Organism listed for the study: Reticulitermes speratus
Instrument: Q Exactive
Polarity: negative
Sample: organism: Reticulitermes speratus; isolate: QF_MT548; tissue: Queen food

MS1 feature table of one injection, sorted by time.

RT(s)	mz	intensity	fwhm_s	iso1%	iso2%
1297	504.7830	8.0e4	8	17	-
1297	379.8652	6.2e4	9	-	-
1297	351.8697	3.8e4	8	-	-
1297	432.8230	3.4e4	8	-	-
1297	416.8492	2.8e4	8	-	-
1297	505.8047	2.6e4	8	-	-
1297	381.8618	2.4e4	8	-	-
1297	348.8720	2.0e4	8	-	-
1297	434.8220	1.9e4	8	-	-
1297	338.8765	1.8e4	13	-	-
1297	455.7898	1.6e4	8	-	-
1297	450.8695	1.3e4	9	-	-
1297	253.9198	1.3e4	13	-	-
1297	363.9576	1.2e4	13	-	-
1297	297.8287	1.2e4	13	-	-
1297	350.8701	1.2e4	17	-	-
1297	233.9367	1.2e4	11	-	-
1297	465.8242	1.1e4	44	-	-
1297	333.8968	1.0e4	32	-	-
1297	227.8950	1.0e4	44	-	-
1297	324.9097	1.0e4	105	-	-
1297	428.8279	1.0e4	9	-	-
1297	468.8212	9.6e3	18	-	-
1297	384.8607	9.0e3	21	-	-
1297	316.8957	9.0e3	9	-	-
1297	408.8453	8.4e3	45	-	-
1297	317.8820	8.4e3	9	-	-
1297	575.7904	8.3e3	22	-	-
1297	289.9375	8.3e3	15	-	-
1297	556.8188	8.2e3	17	-	-
1299	264.8745	8.8e3	23	-	-
1303	334.8654	1.8e4	31	-	-
1303	386.8437	1.5e4	7	-	-
1303	466.8197	1.3e4	15	-	-
1303	326.8316	9.1e3	15	-	-
1307	574.7733	9.7e3	150	-	-
1310	744.4283	2.3e4	8	-	-
1310	289.8870	1.0e4	10	-	-
1310	308.8588	9.6e3	36	-	-
1310	346.8919	9.0e3	62	-	-
1312	507.8015	8.5e4	6	-	-
1312	390.8735	6.3e4	6	-	-
1312	349.8691	6.2e4	6	-	-
1312	502.7835	5.7e4	10	36	-
1312	366.9076	4.0e4	6	-	-
1312	350.8596	3.7e4	6	-	-
1312	432.8229	3.7e4	6	-	-
1312	379.8657	2.9e4	11	-	-
1312	351.8700	2.9e4	8	-	-
1312	229.9379	2.3e4	6	-	-
1312	342.8564	1.9e4	6	-	-
1312	422.8234	1.7e4	11	-	-
1312	249.0680	1.4e4	80	-	-
1312	347.8743	1.2e4	13	-	-
1312	295.9067	9.4e3	40	-	-
1312	391.8897	9.3e3	19	-	-
1312	423.1640	9.0e3	10	-	-
1312	418.8474	8.6e3	10	-	-
1312	431.9994	8.2e3	15	-	-
1318	653.4320	6.2e4	12	38	-
1318	453.3253	1.6e4	8	-	-
1319	228.9608	9.0e3	98	-	-
1329	310.9324	2.0e4	393	-	-
1329	306.9391	8.3e3	208	-	-
1332	500.7882	2.1e4	9	-	-
1332	469.7836	1.4e4	17	-	-
1336	623.4209	3.3e4	12	38	-
1339	437.3275	3.2e4	10	-	-
1339	469.2655	8.2e3	6	-	-
1341	453.3018	3.3e4	10	31	-
1341	514.2626	1.4e4	11	-	-
1341	515.2684	8.5e3	8	-	-
1343	521.2894	1.0e4	8	-	-
1348	482.7930	8.7e3	7	-	-
1348	466.8197	8.2e3	12	-	-
1350	351.8697	9.2e4	9	-	-
1350	436.8174	8.7e4	7	-	-
1350	334.8653	7.8e4	7	-	-
1350	306.8606	7.7e4	7	-	-
1350	232.9323	7.4e4	7	-	-
1350	379.8655	7.3e4	12	-	-
1350	239.9501	6.5e4	7	-	-
1350	455.7897	6.3e4	7	-	-
1350	305.8622	5.8e4	7	-	-
1350	342.8566	5.6e4	7	-	-
1350	252.9172	5.0e4	7	-	-
1350	432.8231	5.0e4	7	45	11
1350	404.8497	4.4e4	7	-	-
1350	356.8321	4.1e4	7	-	-
1350	505.8047	3.7e4	7	-	-
1350	416.8487	3.5e4	7	-	-
1350	290.8551	3.2e4	11	-	-
1350	506.7830	3.0e4	7	-	-
1350	521.7781	3.0e4	9	-	-
1350	262.9128	2.9e4	7	-	-
1350	366.8707	2.9e4	7	-	-
1350	264.0314	2.5e4	11	-	-
1350	324.8479	2.5e4	7	-	-
1350	311.8536	2.5e4	7	-	-
1350	523.7781	2.4e4	7	-	-
